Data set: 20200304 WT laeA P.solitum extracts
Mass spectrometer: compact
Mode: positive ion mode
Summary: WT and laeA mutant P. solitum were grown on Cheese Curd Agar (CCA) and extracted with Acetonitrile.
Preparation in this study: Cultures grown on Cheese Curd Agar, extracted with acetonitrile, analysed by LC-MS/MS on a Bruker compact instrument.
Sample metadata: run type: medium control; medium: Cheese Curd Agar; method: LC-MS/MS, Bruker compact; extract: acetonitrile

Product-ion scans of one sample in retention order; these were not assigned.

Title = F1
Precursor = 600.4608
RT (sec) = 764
MZ|norm. int.
99.1169|33
100.1211|7
105.0335|7
113.1359|15
133.0865|100
133.1216|7
134.0904|8
139.1085|7
155.0398|6
166.0572|8
169.2016|14
173.0915|9
177.1112|37
192.9174|7
213.2252|14
219.1035|8
221.1573|12
224.9865|8
230.0806|8
253.0252|7
289.0001|8
298.0379|7
318.2323|7
325.9198|7
344.1468|7
346.1448|8
353.3338|7
361.9660|8
411.3021|7
428.1115|8
438.2923|7
450.8845|10
478.8017|7
485.0541|7
507.4039|10
598.4549|7

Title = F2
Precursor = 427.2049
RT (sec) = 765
MZ|norm. int.
97.0792|4
109.0988|5
111.1175|6
121.1000|14
131.9299|4
139.1127|14
159.1194|5
167.0665|68
168.0729|12
171.0082|5
182.0236|5
185.1144|8
186.1438|5
189.0149|15
207.9017|5
217.1461|5
234.9492|4
253.8826|6
254.9397|6
275.1385|4
277.8870|5
293.0300|4
309.2748|5
311.2910|33
315.0836|100
316.0904|22
316.1320|5
317.0829|6
342.3659|5
349.0906|6
369.9420|4
385.2681|4
386.1790|6
388.0807|14
388.1159|4
427.2072|58

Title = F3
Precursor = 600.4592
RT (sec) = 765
MZ|norm. int.
97.1080|6
98.0686|5
99.1163|35
100.1213|6
106.0495|6
111.1160|7
113.1274|9
116.0789|6
117.0881|19
127.1484|8
128.1153|5
133.0849|100
134.0924|6
149.0224|6
169.1957|13
177.1119|35
177.1572|5
179.1302|8
186.0339|6
196.1299|5
204.8948|5
213.2289|5
221.1402|9
257.2542|8
394.0883|6
409.3091|6
422.8775|5
424.4908|5
429.2348|5
430.0420|8
444.7018|6
449.8055|5
453.9480|5
457.7265|5
474.1354|5
501.7320|5

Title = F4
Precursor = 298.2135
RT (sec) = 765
MZ|norm. int.
95.0863|28
97.0661|11
106.0653|5
107.0707|6
107.0943|12
109.1011|25
117.9467|7
118.9797|6
123.0809|6
132.0728|6
134.0957|100
135.0983|6
135.1172|7
137.1130|6
139.1147|8
141.9891|5
150.1416|6
151.1038|6
151.1500|6
166.9820|6
174.0157|6
174.9806|6
184.0468|5
222.8559|5
225.1213|6
226.1223|14
227.1268|8
256.2595|7
258.2709|6
262.7985|6
264.9419|6
265.0161|7
266.9937|10
281.0459|5
283.0496|6
298.2160|59

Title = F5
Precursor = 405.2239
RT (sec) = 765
MZ|norm. int.
99.0450|5
99.0792|38
105.0322|5
107.0856|6
109.0623|6
112.0892|5
121.0636|5
125.0069|5
125.0944|22
126.9630|5
127.0736|54
140.9782|9
149.0231|100
150.0283|11
159.9659|6
163.1468|5
173.0281|5
177.0965|6
197.9742|5
201.0325|6
215.0758|5
233.9475|5
242.0760|5
272.8453|5
274.8229|10
286.3009|7
289.7957|5
293.1523|10
295.0038|6
346.1545|5
363.0223|6
363.2713|5
365.2126|7
379.1844|5
392.8452|6
403.2811|7

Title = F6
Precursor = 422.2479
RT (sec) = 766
MZ|norm. int.
99.0792|63
109.0628|6
109.1014|7
111.0410|7
127.0736|100
127.1084|7
128.0757|12
132.0925|6
133.0844|7
145.0094|9
149.0256|41
150.0241|11
165.0280|15
166.0208|7
167.0765|10
168.0306|10
183.0477|7
185.0623|8
194.0939|7
198.9963|6
213.0360|10
229.0616|7
232.0527|7
239.1062|8
299.3653|7
313.1865|7
318.2390|6
335.1841|9
348.1423|7
348.1780|6
361.8462|6
388.7778|6
405.2455|8
419.2443|7
420.2793|51
420.3327|12

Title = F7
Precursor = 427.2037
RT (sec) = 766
MZ|norm. int.
111.1204|4
121.0698|3
123.1217|2
139.1097|13
140.9900|3
149.0221|2
163.8493|2
167.0674|65
168.0736|6
171.0049|4
185.0785|4
185.1258|8
186.0434|2
189.0198|7
199.0733|2
203.1337|5
207.0244|3
235.0732|2
262.0609|2
277.3472|2
297.1626|3
301.1357|4
309.2768|4
311.2928|14
313.1788|2
315.0835|100
316.0831|22
316.1596|5
317.0989|6
321.9251|3
342.1795|2
369.1713|3
386.1515|4
388.1535|2
404.2261|2
427.2083|60

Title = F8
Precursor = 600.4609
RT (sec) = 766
MZ|norm. int.
97.0990|8
99.1147|25
101.0584|11
113.1332|13
116.0565|7
126.1256|7
133.0853|100
134.0904|8
135.1011|9
149.0258|10
158.9857|8
159.1086|7
169.2003|11
177.1097|50
191.9801|8
192.9151|9
202.0313|8
212.2211|7
214.2276|9
225.9316|9
247.2529|8
249.1059|7
261.9182|8
294.9859|10
299.3693|7
320.2498|12
327.2017|9
338.7902|8
350.3297|7
352.1915|9
353.3557|7
371.8330|8
372.2432|7
465.8935|11
533.8161|8
537.6857|7

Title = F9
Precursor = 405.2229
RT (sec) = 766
MZ|norm. int.
95.0823|9
99.0813|34
100.0855|8
109.0641|8
109.0749|7
125.0966|18
126.1013|9
127.0765|37
128.0807|9
130.0460|5
149.0237|100
174.0684|5
187.8112|5
195.0700|6
207.0296|6
212.9247|5
217.2067|7
221.8984|6
222.0224|5
222.0858|5
225.0107|5
238.1665|7
255.9039|5
265.0195|5
265.8743|6
272.8881|5
279.8512|6
282.9737|7
283.2730|6
284.2674|5
288.8166|5
292.1086|5
293.1366|6
326.1422|7
340.1320|5
387.2751|6

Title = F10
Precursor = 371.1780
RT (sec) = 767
MZ|norm. int.
95.0854|12
97.9701|13
110.0644|15
111.0441|30
112.1254|15
114.9739|12
117.9820|13
122.1121|13
125.1048|12
149.1065|14
150.0565|20
152.9971|15
162.9959|15
165.0911|12
167.0868|18
169.0355|13
171.1026|14
173.0312|14
191.0807|12
202.8685|15
210.1882|21
217.0794|12
235.8636|15
236.8700|12
259.0571|100
260.0658|19
267.0080|14
271.9213|18
283.2628|36
305.8849|13
313.1137|14
324.3242|49
325.3254|12
347.1681|15
354.1932|12
371.1808|24

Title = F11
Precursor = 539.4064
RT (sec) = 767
MZ|norm. int.
99.1149|18
113.1356|15
133.0867|57
143.9587|8
144.9880|9
149.0177|11
161.0943|11
177.1119|9
179.1175|8
188.0133|8
218.0316|10
219.0833|9
223.0620|11
223.0806|8
225.0477|15
232.0420|9
273.0573|9
281.0547|27
299.0645|35
305.0540|9
311.2929|9
313.1129|8
337.8440|8
350.1515|9
353.9004|9
355.0697|52
356.0684|10
357.0960|8
373.0869|9
380.3243|9
387.0265|9
413.1696|9
452.8111|8
458.4292|11
488.5082|10
537.3382|100

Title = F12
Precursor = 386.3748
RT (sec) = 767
MZ|norm. int.
116.0595|20
125.0909|10
129.8767|10
131.0034|13
133.9262|12
152.9727|10
162.9936|10
177.0673|12
187.0666|10
200.0297|11
201.9363|14
203.9406|11
207.0071|10
207.0412|27
212.0490|15
223.0384|13
223.0613|15
225.0404|21
225.0640|16
245.0535|14
246.0034|11
246.1509|11
248.9082|10
252.1112|11
275.8370|11
282.9358|11
294.3155|100
295.3204|37
295.3433|25
309.1610|10
317.1537|11
326.1812|23
344.1399|36
346.1450|14
358.3417|10
386.3774|39

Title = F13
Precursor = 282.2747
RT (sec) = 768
MZ|norm. int.
95.0846|100
97.0624|50
97.1006|35
100.0752|70
105.0701|19
107.0856|53
109.1014|60
111.0833|10
111.1114|14
114.0910|15
116.9636|13
119.0852|19
121.0995|29
122.1018|12
123.1171|13
124.9628|10
125.0939|14
130.9667|11
133.0994|10
135.1227|11
137.0965|13
139.1133|11
143.0894|13
149.0138|16
159.9997|14
161.1343|16
163.1499|12
177.1721|14
190.8701|16
200.8870|17
208.8796|12
209.8745|11
240.8015|10
242.2487|42
252.8606|13
280.2635|10

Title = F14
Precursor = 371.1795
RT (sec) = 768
MZ|norm. int.
95.0908|6
97.1008|12
99.0800|6
110.9625|5
111.0398|33
121.0656|14
141.9682|5
144.0923|9
149.0239|16
156.0074|7
162.1388|6
162.9504|5
163.1555|6
166.0299|5
171.0030|14
178.1466|6
184.0302|5
201.8589|6
259.0573|100
260.0566|23
261.9735|5
266.9731|7
267.0010|6
269.2180|6
269.9024|6
282.0459|6
285.0027|7
304.3393|6
311.2929|7
312.8757|5
324.3361|21
325.3259|13
332.1566|5
354.3424|7
369.2960|6
369.4262|6

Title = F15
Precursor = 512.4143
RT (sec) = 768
MZ|norm. int.
97.0975|5
113.1347|12
119.9724|5
125.0993|6
131.0663|5
133.0865|100
134.0867|5
149.0255|9
165.0935|10
167.0128|6
169.1952|15
175.0973|10
177.1136|15
193.0669|6
195.1182|7
213.2173|7
229.0653|6
235.0897|9
256.2597|5
257.2589|9
279.8092|6
283.2575|5
307.8413|6
308.0170|6
310.1872|9
313.0990|13
344.1305|5
370.1682|5
390.1158|7
403.9099|6
417.4424|6
425.2298|54
426.2281|14
495.2487|22
496.2460|17
510.3040|6

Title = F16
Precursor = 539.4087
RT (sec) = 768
MZ|norm. int.
99.1183|12
132.9886|10
133.0854|35
135.0432|8
177.1178|11
191.0254|8
198.0226|8
223.0613|17
237.0558|8
253.8807|10
256.2805|9
260.0406|8
267.0133|11
276.8897|8
281.0621|9
281.1047|9
284.9955|8
298.0871|8
299.0486|16
321.2922|8
337.3773|9
339.9420|8
347.1845|8
355.0820|17
356.9065|8
367.8275|11
371.1848|14
389.7863|9
395.9648|8
402.9269|8
403.7296|9
420.3387|10
432.1738|12
440.7081|9
475.0148|8
537.3300|100

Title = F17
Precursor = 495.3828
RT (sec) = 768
MZ|norm. int.
113.1328|6
114.9640|5
133.0892|30
134.0938|5
149.0258|22
169.2000|6
174.0538|5
175.0083|5
175.9810|6
177.1058|9
183.0125|6
195.0444|6
198.1454|6
217.1115|6
219.0739|5
237.8969|5
256.7403|6
264.0124|5
267.0076|6
274.8088|5
276.0869|6
289.8553|7
306.9579|5
310.2451|6
327.1498|7
329.1917|6
329.9543|5
336.9150|5
340.2143|5
358.9474|4
359.8489|5
365.7044|4
375.0812|5
392.3476|5
424.2003|5
493.3060|100

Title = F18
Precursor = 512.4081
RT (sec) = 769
MZ|norm. int.
97.1025|9
99.1167|16
111.1210|6
113.1315|16
117.0912|9
127.1445|8
133.0852|100
151.0944|5
169.1966|15
175.0898|3
177.1111|31
178.1125|7
209.0146|3
213.2305|5
235.1108|4
239.1666|5
256.2613|3
256.9256|4
257.2439|10
266.0188|3
283.1649|3
283.2679|7
284.2614|4
303.9263|3
304.1624|3
313.0983|3
339.8841|4
373.2341|3
425.2351|21
425.2883|5
426.2330|6
427.2374|7
438.2291|3
495.2366|15
496.2993|3
509.8459|3

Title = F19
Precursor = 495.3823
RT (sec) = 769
MZ|norm. int.
97.1008|8
99.1156|7
111.0745|5
111.1148|6
113.1331|7
121.1127|4
127.1619|6
133.0849|22
149.0207|5
161.0208|5
165.0103|4
170.1466|4
177.1177|5
179.1253|4
203.0866|4
237.1113|5
241.0532|5
253.0444|9
261.1241|4
263.2233|4
272.0970|4
280.2610|5
299.1849|4
314.9174|4
329.1331|4
337.0274|4
353.8467|5
383.2146|4
386.1881|4
406.1888|5
433.0419|6
433.2419|4
461.2646|4
475.8165|5
493.3141|100
493.4160|7

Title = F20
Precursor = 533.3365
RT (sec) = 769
MZ|norm. int.
121.0634|42
133.0904|60
147.0815|51
163.0052|50
165.0965|68
177.1143|82
185.9854|52
212.0820|43
221.0028|44
247.0602|37
257.1758|39
271.2019|48
271.2404|45
275.0463|40
276.2411|58
286.9865|41
290.2257|37
304.9612|37
308.0826|37
324.8228|40
328.3586|48
349.3114|37
355.8755|41
363.8056|67
379.4569|40
379.7843|38
389.3417|37
390.6839|45
406.7808|40
445.9315|43
489.3541|49
494.7645|45
513.3661|41
531.3339|41
531.3884|100
531.8344|37

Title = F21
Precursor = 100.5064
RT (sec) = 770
MZ|norm. int.
98.9459|100

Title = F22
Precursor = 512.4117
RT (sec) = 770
MZ|norm. int.
95.0909|4
99.1173|10
105.0386|4
107.0717|4
109.0969|4
111.1177|6
113.1304|12
117.0913|6
118.0959|4
121.0803|4
127.1489|5
133.0853|100
134.0881|4
161.1260|4
168.9925|4
169.1972|16
177.1118|32
178.1353|4
199.0223|4
208.0263|4
273.9868|4
281.9978|4
313.0946|6
316.7871|5
327.1957|4
335.2747|4
365.7182|4
371.1667|4
403.2710|4
425.2307|10
425.2963|4
426.2343|4
443.2464|4
469.3171|4
480.0036|5
495.2316|9

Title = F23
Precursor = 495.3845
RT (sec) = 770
MZ|norm. int.
97.1006|9
99.1295|8
101.1203|5
133.0853|40
137.0949|5
155.0798|8
163.9534|5
177.1110|19
213.2399|7
239.1438|6
241.8130|7
243.0250|6
256.2536|6
268.0147|5
277.2398|5
282.1218|5
293.0609|6
310.8954|6
322.1687|6
340.2632|6
342.2923|6
346.2098|6
348.6942|6
362.2986|6
366.2005|6
366.8240|6
399.0840|5
401.7775|7
407.4182|6
408.2407|5
408.8145|9
408.9819|5
423.2672|7
441.3068|5
461.2391|6
493.3176|100

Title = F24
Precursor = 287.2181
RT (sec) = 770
MZ|norm. int.
95.0810|13
96.1043|7
97.0621|31
97.1000|18
101.0599|18
105.0295|8
105.0761|15
106.0788|7
107.0843|17
110.0663|8
111.1161|32
121.0999|75
122.1111|16
129.8803|7
131.0870|7
139.1115|100
140.1121|14
141.9945|7
143.0795|12
149.0932|14
155.9727|7
157.1252|8
158.1325|7
164.8987|9
167.9935|7
176.9848|9
179.0027|8
179.1473|8
185.1128|35
203.1227|24
203.1469|9
204.1306|8
210.9718|7
250.1347|7
262.1688|7
278.9133|7

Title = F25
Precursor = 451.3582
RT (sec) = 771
MZ|norm. int.
97.1002|12
99.1143|8
104.0500|7
127.0833|7
128.9637|6
131.0728|8
133.0898|31
158.9632|7
159.9706|7
163.0160|7
167.0616|8
173.0063|13
194.0684|9
199.9693|7
213.0564|10
215.0799|7
246.8492|7
257.8838|7
261.0901|8
261.9921|8
270.0697|10
273.8659|8
281.1115|8
283.8348|7
297.1246|9
326.8239|8
342.8401|8
343.8280|7
345.2171|8
378.2504|7
381.2909|7
399.7965|7
424.9155|8
434.7687|7
435.2141|8
449.2841|100

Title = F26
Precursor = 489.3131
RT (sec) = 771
MZ|norm. int.
105.0323|13
112.0761|13
123.0563|19
125.0606|15
135.9717|12
137.1317|11
149.0232|33
170.1133|19
177.1293|12
188.9418|13
195.1013|13
198.1115|15
257.9901|16
264.0750|14
264.2921|15
268.8605|15
269.1471|13
279.0889|11
283.2528|13
284.2056|12
285.2441|13
296.3555|12
309.1157|12
310.8276|12
336.0977|11
362.1401|11
387.2705|15
389.7312|12
409.7576|12
421.2399|12
445.2771|11
460.7443|13
464.5042|12
471.3217|13
487.3351|47
489.3185|100

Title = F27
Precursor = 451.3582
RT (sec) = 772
MZ|norm. int.
99.1176|11
101.0574|14
104.0590|7
108.0767|7
114.0876|8
116.9695|7
133.0860|23
149.0239|7
150.9658|8
161.1358|8
169.1888|15
177.1129|9
181.0119|7
181.1150|8
203.1069|8
211.9309|10
214.1514|7
226.9949|7
239.0277|10
259.0479|13
261.0458|7
277.0561|11
279.1688|7
299.0133|8
300.3264|7
328.3939|8
337.1714|7
343.0765|8
350.7573|7
373.2042|8
379.2637|7
385.7678|9
395.3765|8
433.2426|7
449.2840|100
449.3670|14

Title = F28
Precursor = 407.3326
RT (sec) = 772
MZ|norm. int.
99.1116|14
111.9803|15
115.9584|13
124.0353|29
133.0874|36
142.0552|22
149.0332|39
165.0125|15
166.0193|11
168.0376|29
169.9926|11
174.9015|13
177.1305|14
190.8722|13
200.0196|13
204.9751|13
218.8647|13
236.9245|12
238.0430|12
239.0700|12
239.9718|11
245.1325|12
251.9495|13
254.8992|11
275.0435|12
282.1651|17
285.3474|13
297.0305|13
316.9458|18
323.0145|14
323.7886|13
324.1685|14
335.9122|12
361.8076|11
405.1173|12
405.2639|100

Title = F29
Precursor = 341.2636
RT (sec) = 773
MZ|norm. int.
96.9434|7
115.0886|6
115.9811|8
125.9953|6
138.0959|6
139.1078|6
140.9980|8
143.0028|9
145.1091|7
147.0802|10
156.1367|7
158.9989|8
163.0816|6
164.0010|8
169.0136|8
169.9571|6
170.9982|9
174.1265|12
183.0516|7
184.9858|13
186.9832|7
193.0076|7
197.8710|7
227.0600|7
233.9046|7
236.8415|7
239.0277|7
241.0334|8
259.0581|7
261.0387|7
275.8928|6
282.2742|7
299.7148|7
315.9524|9
318.0531|7
341.2662|100

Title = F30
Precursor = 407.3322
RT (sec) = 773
MZ|norm. int.
97.0630|15
123.0761|13
127.9807|18
128.0739|15
133.0866|48
149.0347|28
150.0228|15
168.0261|30
179.0100|17
183.0142|14
195.9263|18
201.0178|17
217.0131|14
227.8266|14
233.0680|15
233.9048|15
238.0361|28
239.0417|82
240.0765|16
241.0427|13
250.0536|14
255.0524|19
256.0411|26
257.0466|77
257.0733|22
273.0637|23
274.0547|19
275.0525|60
276.1373|13
279.8515|16
285.1821|15
290.8045|13
314.8016|14
329.0245|18
366.7008|14
405.2653|100

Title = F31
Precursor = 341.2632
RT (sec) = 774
MZ|norm. int.
109.0900|6
109.1171|5
115.9590|6
130.9998|6
141.0295|6
142.9536|5
143.0004|10
148.9794|8
156.9768|10
158.9937|6
159.1108|6
159.9825|7
169.9818|6
170.9953|18
172.9898|12
174.9955|8
183.0082|6
184.9797|7
185.0032|6
189.0077|8
198.9933|5
202.0310|6
211.0326|8
215.9359|5
230.8686|5
231.8990|7
241.0368|17
242.0389|6
249.1321|5
254.0144|6
259.0471|25
260.0545|7
261.0389|6
277.0605|6
296.8530|6
341.2650|100

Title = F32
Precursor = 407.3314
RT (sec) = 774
MZ|norm. int.
127.0872|8
140.9985|10
149.0216|23
151.0143|8
160.9977|10
162.9887|10
168.0262|9
182.0057|8
183.0093|30
184.0218|7
187.0425|12
189.0453|8
193.0284|12
195.0629|7
195.1220|11
196.1172|8
199.0411|15
201.0201|22
202.0291|10
204.0083|8
205.0546|8
217.0380|7
237.0430|17
238.0472|10
239.0376|98
240.0254|9
240.0633|9
255.0597|9
256.0438|18
257.0475|100
258.0453|9
274.0592|13
275.0612|98
289.0723|11
347.1832|9
405.2641|41

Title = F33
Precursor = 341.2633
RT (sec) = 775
MZ|norm. int.
111.0790|6
113.9719|9
141.0181|4
142.9750|5
143.0162|11
156.9734|7
158.9937|8
166.0144|4
170.9959|6
172.0037|6
172.9926|7
176.9718|7
178.9875|6
184.9866|16
186.9847|11
189.0046|17
189.9970|4
198.9996|9
202.0289|5
207.0358|5
215.9661|5
237.0269|7
240.0285|5
241.0378|19
242.0347|9
243.0463|6
249.8579|4
257.0475|14
259.0448|34
259.9182|4
261.0402|13
275.0615|8
277.0671|10
302.8075|5
313.2253|4
341.2653|100

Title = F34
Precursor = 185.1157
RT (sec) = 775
MZ|norm. int.
95.9716|5
96.9377|27
97.0681|4
97.9685|100
98.9639|19
99.9678|7
100.8939|9
100.9337|25
101.8980|5
103.9553|5
108.0043|6
113.9645|29
114.9517|14
115.9773|5
116.9465|5
116.9734|45
117.9796|11
118.9440|27
118.9642|19
119.9749|9
120.9488|5
121.0310|5
124.9417|5
125.9780|5
126.9654|32
128.9399|9
128.9613|5
129.9689|6
131.9629|6
136.9507|5
140.9617|5
148.9919|7
149.0306|7
157.0881|6
166.9938|6
170.9911|6

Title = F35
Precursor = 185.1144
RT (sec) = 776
MZ|norm. int.
95.0829|8
96.9426|7
97.9483|7
97.9690|75
98.9649|25
100.9359|14
100.9655|7
112.9401|7
112.9673|9
113.9639|59
114.9662|10
116.9720|100
117.9417|8
117.9622|8
117.9814|16
118.9407|27
118.9632|17
122.0982|7
124.9663|15
126.9678|34
127.9697|22
128.9354|47
128.9613|14
128.9890|10
130.9437|6
132.9518|8
133.9530|8
134.0950|7
138.9520|9
141.9543|8
141.9663|8
142.9609|10
144.1365|8
147.9875|6
154.0618|8
171.9122|8

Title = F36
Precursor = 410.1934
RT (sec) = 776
MZ|norm. int.
116.9897|13
136.9992|15
149.0238|23
150.1335|13
155.0028|26
157.9890|16
158.9886|14
160.9899|19
173.0104|14
183.0149|33
189.0073|15
190.0538|17
193.0141|15
195.0436|20
196.9664|18
201.0148|38
210.0271|17
213.0277|15
221.0193|16
237.0356|18
238.0293|18
238.0621|16
239.0369|62
240.0413|24
241.0360|18
256.0430|32
257.0500|100
258.0512|15
265.9258|14
275.0575|84
289.0096|14
289.0846|14
318.3467|14
347.1857|16
354.7797|14
372.1743|14

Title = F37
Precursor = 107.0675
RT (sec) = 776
MZ|norm. int.
95.0080|3
95.0480|3
95.9519|13
96.0060|6
97.9335|5
97.9523|8
97.9759|5
98.9559|14
99.9483|100
100.9470|7
101.9509|4
102.9442|2
103.0084|4
103.9480|3
104.9667|3

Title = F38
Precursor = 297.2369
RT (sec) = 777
MZ|norm. int.
95.0843|100
96.0943|14
97.1008|19
103.0736|18
107.0873|25
109.1016|22
110.1037|15
111.0829|14
111.9703|16
114.0882|23
115.9642|15
117.9565|26
119.0785|20
121.1056|26
122.1077|23
127.1184|20
131.9777|15
133.1091|15
135.1156|14
137.9709|15
139.1290|16
147.1159|23
162.8813|15
163.1494|19
169.9031|17
174.1273|17
175.0147|16
181.0349|15
190.8726|19
198.9956|14
199.1557|23
200.9447|14
225.9436|14
226.1223|17
256.2650|20
261.8005|14

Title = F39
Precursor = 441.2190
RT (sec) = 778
MZ|norm. int.
149.0251|10
163.0732|16
165.0148|8
166.0949|7
171.0030|12
173.0096|7
176.0195|6
179.0564|7
181.0818|82
182.0937|19
183.0975|41
185.1096|9
189.0132|30
189.0340|25
205.0145|14
212.0377|7
229.0467|6
235.0814|6
257.0856|9
262.0121|7
279.9956|6
292.8554|7
296.8379|6
301.1389|28
310.3592|6
311.3199|8
318.1423|8
327.0886|13
329.0959|100
330.1087|23
331.1180|58
332.1233|7
356.7910|6
381.6619|7
425.2405|10
441.2194|60

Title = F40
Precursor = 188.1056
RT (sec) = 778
MZ|norm. int.
97.9696|32
100.9353|13
101.9674|24
107.0935|16
107.9558|15
112.9797|19
113.9630|21
116.9687|15
118.9419|17
118.9673|100
119.9389|16
121.9756|15
124.9348|17
127.9739|40
128.9373|38
128.9621|48
129.9711|23
130.9948|20
131.9792|13
136.9786|15
141.9588|12
142.9825|32
143.9658|19
145.0004|27
145.9897|22
147.0138|13
147.0584|13
147.1036|16
149.9794|16
150.9784|20
151.0190|13
159.0088|12
159.9768|12
160.0074|14
167.9303|13
170.9971|12
